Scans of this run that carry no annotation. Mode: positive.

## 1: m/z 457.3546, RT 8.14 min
137.1322 -- 70, 293.1355 -- 61, 439.3245 -- 80, 439.3725 -- 81, 440.3526 -- 52
457.3518 -- 999

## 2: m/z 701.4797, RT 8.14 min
179.1046 -- 39, 644.0035 -- 40, 699.4812 -- 85, 701.4802 -- 999

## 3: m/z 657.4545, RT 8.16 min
654.4399 -- 39, 655.4461 -- 61, 657.4552 -- 999

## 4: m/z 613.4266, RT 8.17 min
311.2863 -- 27, 393.3606 -- 25, 610.3638 -- 25, 611.4103 -- 34, 613.4293 -- 999

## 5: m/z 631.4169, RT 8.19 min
628.4435 -- 35, 629.4572 -- 123, 631.4216 -- 999

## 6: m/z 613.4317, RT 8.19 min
135.0021 -- 30, 283.2584 -- 47, 394.3523 -- 95, 412.3714 -- 56, 610.3503 -- 45
611.4269 -- 43, 613.4298 -- 999

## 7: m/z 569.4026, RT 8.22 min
311.2944 -- 34, 389.2563 -- 45, 565.8734 -- 48, 567.3952 -- 57, 569.4040 -- 999

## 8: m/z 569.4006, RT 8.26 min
311.2945 -- 40, 567.3895 -- 46, 569.4020 -- 999

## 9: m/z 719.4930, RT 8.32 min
715.5008 -- 50, 716.4622 -- 72, 716.4941 -- 105, 716.9630 -- 64, 717.4601 -- 47
717.5173 -- 108, 719.4965 -- 999

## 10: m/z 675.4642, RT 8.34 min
672.4495 -- 43, 672.9243 -- 21, 673.4454 -- 20, 673.4875 -- 32, 675.4677 -- 999

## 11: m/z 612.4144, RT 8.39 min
317.1670 -- 55, 609.3425 -- 167, 610.3444 -- 200, 612.4147 -- 999

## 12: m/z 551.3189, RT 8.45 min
298.3497 -- 31, 449.2477 -- 151, 450.2540 -- 47, 451.2647 -- 56, 452.2674 -- 35
477.2471 -- 136, 478.2448 -- 34, 495.2561 -- 58, 519.3012 -- 83, 549.3947 -- 43
551.3184 -- 999

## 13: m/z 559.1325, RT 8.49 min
557.4072 -- 30, 559.1321 -- 999

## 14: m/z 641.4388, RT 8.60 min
283.2660 -- 39, 311.2910 -- 39, 312.2918 -- 45, 641.4369 -- 999

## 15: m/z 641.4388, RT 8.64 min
242.8457 -- 35, 283.2607 -- 31, 305.1584 -- 34, 311.2906 -- 60, 369.3502 -- 35
571.3942 -- 67, 572.4024 -- 32, 641.4377 -- 999

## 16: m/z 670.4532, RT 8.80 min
186.0815 -- 51, 311.2896 -- 55, 667.4352 -- 65, 670.4559 -- 999

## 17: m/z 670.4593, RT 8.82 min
667.4885 -- 33, 670.4578 -- 999

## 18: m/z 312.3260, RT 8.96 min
116.9735 -- 47, 312.3241 -- 999

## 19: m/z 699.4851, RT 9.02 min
175.1278 -- 21, 329.2359 -- 25, 331.2109 -- 25, 380.2578 -- 22, 389.2566 -- 24
409.7734 -- 24, 438.2867 -- 60, 467.3065 -- 34, 496.3355 -- 36, 697.4759 -- 25
699.4792 -- 999

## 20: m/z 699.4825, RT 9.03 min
157.1160 -- 18, 311.3015 -- 23, 438.2900 -- 18, 447.2983 -- 17, 448.3018 -- 20
467.3112 -- 33, 505.3395 -- 20, 554.3784 -- 18, 696.9446 -- 20, 697.4903 -- 29
699.4778 -- 999

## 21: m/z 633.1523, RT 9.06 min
223.0628 -- 8, 224.0631 -- 6, 266.9987 -- 13, 268.0002 -- 8, 285.0038 -- 7
287.0055 -- 9, 300.0568 -- 6, 355.0675 -- 9, 356.0696 -- 12, 357.0671 -- 28
358.0641 -- 7, 361.0211 -- 7, 433.0869 -- 6, 630.4420 -- 8, 633.1519 -- 999

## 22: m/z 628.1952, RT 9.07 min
223.0614 -- 588, 225.0434 -- 150, 266.9984 -- 324, 268.0031 -- 130, 281.0534 -- 331
282.0511 -- 141, 285.0130 -- 225, 299.0599 -- 220, 341.0181 -- 213, 342.0203 -- 181
355.0669 -- 999, 356.0685 -- 359, 357.0675 -- 289, 359.0292 -- 256, 371.1010 -- 138
429.0935 -- 116, 625.0425 -- 184, 625.4557 -- 167

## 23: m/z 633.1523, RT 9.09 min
355.0655 -- 48, 630.4611 -- 53, 633.1516 -- 999

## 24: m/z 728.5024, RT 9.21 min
724.9924 -- 25, 725.4466 -- 25, 725.4900 -- 74, 725.8326 -- 155, 726.1632 -- 48
726.4987 -- 35, 728.4995 -- 999

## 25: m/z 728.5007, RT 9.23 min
184.0713 -- 21, 687.4614 -- 19, 725.4982 -- 115, 725.5688 -- 27, 725.8300 -- 120
726.1686 -- 52, 726.5056 -- 69, 726.8297 -- 21, 728.5001 -- 999

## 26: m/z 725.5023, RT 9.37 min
723.3928 -- 142, 723.5233 -- 65, 725.4984 -- 999

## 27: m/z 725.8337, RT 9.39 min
667.3453 -- 61, 723.3981 -- 166, 725.8286 -- 999

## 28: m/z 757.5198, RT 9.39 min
184.0729 -- 34, 457.3042 -- 25, 757.5202 -- 999

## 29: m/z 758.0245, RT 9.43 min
184.0686 -- 12, 266.0379 -- 15, 755.5234 -- 23, 755.5699 -- 36, 756.5112 -- 65
758.0234 -- 999

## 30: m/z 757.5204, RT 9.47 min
617.5189 -- 8, 755.5629 -- 8, 757.5213 -- 999

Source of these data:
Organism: Homo sapiens
Instrument: maXis
Clinical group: pregnant
Treatment: before probiotic supplement
Method: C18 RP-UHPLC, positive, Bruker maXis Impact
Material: vaginal swab
Title: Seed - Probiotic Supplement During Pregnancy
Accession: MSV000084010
